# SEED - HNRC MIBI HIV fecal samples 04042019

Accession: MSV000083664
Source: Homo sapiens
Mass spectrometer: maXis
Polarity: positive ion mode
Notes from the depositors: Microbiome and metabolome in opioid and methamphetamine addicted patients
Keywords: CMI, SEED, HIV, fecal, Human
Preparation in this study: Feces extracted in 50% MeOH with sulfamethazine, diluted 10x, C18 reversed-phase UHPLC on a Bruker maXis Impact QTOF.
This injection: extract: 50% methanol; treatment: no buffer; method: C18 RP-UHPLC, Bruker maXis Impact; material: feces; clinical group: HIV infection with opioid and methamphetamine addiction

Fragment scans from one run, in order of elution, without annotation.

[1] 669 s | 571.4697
{"ms2": [[571.469, 100.00], [291.229, 9.65], [568.572, 5.10], [303.224, 3.99]]}

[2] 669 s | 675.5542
{"ms2": [[675.554, 100.00], [619.465, 19.27], [609.489, 15.25], [673.542, 12.36], [316.239, 7.05], [672.597, 6.31], [90.975, 5.64], [621.504, 5.58]]}

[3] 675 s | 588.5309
{"ms2": [[588.534, 100.00], [264.267, 4.64], [226.951, 3.93], [95.083, 2.29]]}

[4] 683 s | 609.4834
{"ms2": [[327.226, 100.00], [609.483, 41.67], [328.230, 20.68]]}

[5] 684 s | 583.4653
{"ms2": [[327.226, 100.00], [583.467, 71.04], [301.211, 64.36], [328.227, 22.28], [302.213, 12.78], [581.364, 8.29], [305.245, 5.59], [329.230, 4.36]]}

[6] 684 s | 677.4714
{"ms2": [[609.483, 100.00], [327.227, 87.89], [610.488, 42.72], [328.230, 19.36], [611.495, 8.12], [675.530, 5.72]]}

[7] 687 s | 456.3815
{"ms2": [[456.382, 100.00], [190.083, 35.38], [191.089, 5.23], [192.100, 3.67]]}

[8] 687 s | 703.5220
{"ms2": [[703.527, 100.00], [419.251, 20.92], [420.259, 13.15], [701.564, 4.98]]}

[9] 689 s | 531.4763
{"ms2": [[531.473, 100.00], [158.960, 5.40], [266.115, 4.39]]}

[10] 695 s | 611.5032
{"ms2": [[611.502, 100.00], [609.488, 67.77], [327.228, 26.12], [325.208, 20.56], [452.374, 16.72], [158.961, 16.55], [282.275, 16.38], [453.368, 14.47]]}

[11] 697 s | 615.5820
{"ms2": [[615.581, 100.00], [612.530, 22.07], [613.532, 18.79]]}

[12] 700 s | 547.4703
{"ms2": [[547.471, 100.00], [184.891, 5.21], [319.256, 5.21]]}

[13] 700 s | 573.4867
{"ms2": [[573.484, 100.00], [277.210, 4.97], [552.573, 4.52], [437.186, 3.33]]}

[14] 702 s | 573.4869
{"ms2": [[573.485, 100.00], [291.228, 3.27], [319.257, 3.09], [320.261, 2.22], [277.212, 2.09], [149.131, 1.91], [265.256, 1.87], [570.504, 1.44]]}

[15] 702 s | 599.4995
{"ms2": [[599.502, 100.00], [303.227, 7.41], [319.259, 5.43], [320.260, 1.79], [304.231, 1.77], [597.486, 1.70]]}

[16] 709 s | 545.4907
{"ms2": [[545.490, 100.00], [545.393, 2.31]]}

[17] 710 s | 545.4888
{"ms2": [[545.489, 100.00], [544.409, 5.46]]}

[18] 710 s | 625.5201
{"ms2": [[625.517, 100.00], [622.030, 77.78], [623.034, 30.76], [329.241, 15.86], [540.004, 12.96], [477.994, 8.59], [558.024, 7.10], [623.498, 6.77], [319.261, 3.91], [226.949, 3.88]]}

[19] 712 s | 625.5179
{"ms2": [[622.031, 100.00], [625.516, 98.14], [623.035, 43.48], [540.009, 13.89], [329.243, 13.10], [623.510, 7.72], [158.965, 6.05], [475.996, 5.76], [393.967, 5.42], [415.966, 4.97]]}

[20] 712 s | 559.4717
{"ms2": [[559.473, 100.00], [90.974, 5.68]]}

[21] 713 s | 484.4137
{"ms2": [[484.413, 100.00], [218.115, 21.13], [219.119, 3.63]]}

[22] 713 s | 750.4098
{"ms2": [[709.380, 100.00], [710.385, 55.27], [711.381, 53.86], [712.380, 18.43], [327.227, 4.81], [403.264, 4.17]]}

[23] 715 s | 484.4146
{"ms2": [[484.415, 100.00], [218.116, 15.34], [219.119, 5.88], [148.072, 0.81], [80.946, 0.69]]}

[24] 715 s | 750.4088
{"ms2": [[709.382, 100.00], [711.383, 55.62], [710.385, 50.68], [712.382, 19.12], [685.517, 9.25], [327.227, 8.78], [403.258, 5.40]]}

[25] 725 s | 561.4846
{"ms2": [[559.516, 100.00], [561.486, 45.92], [158.961, 11.84], [200.950, 6.16], [90.978, 4.90], [216.928, 4.90], [559.386, 4.71], [282.281, 4.59]]}
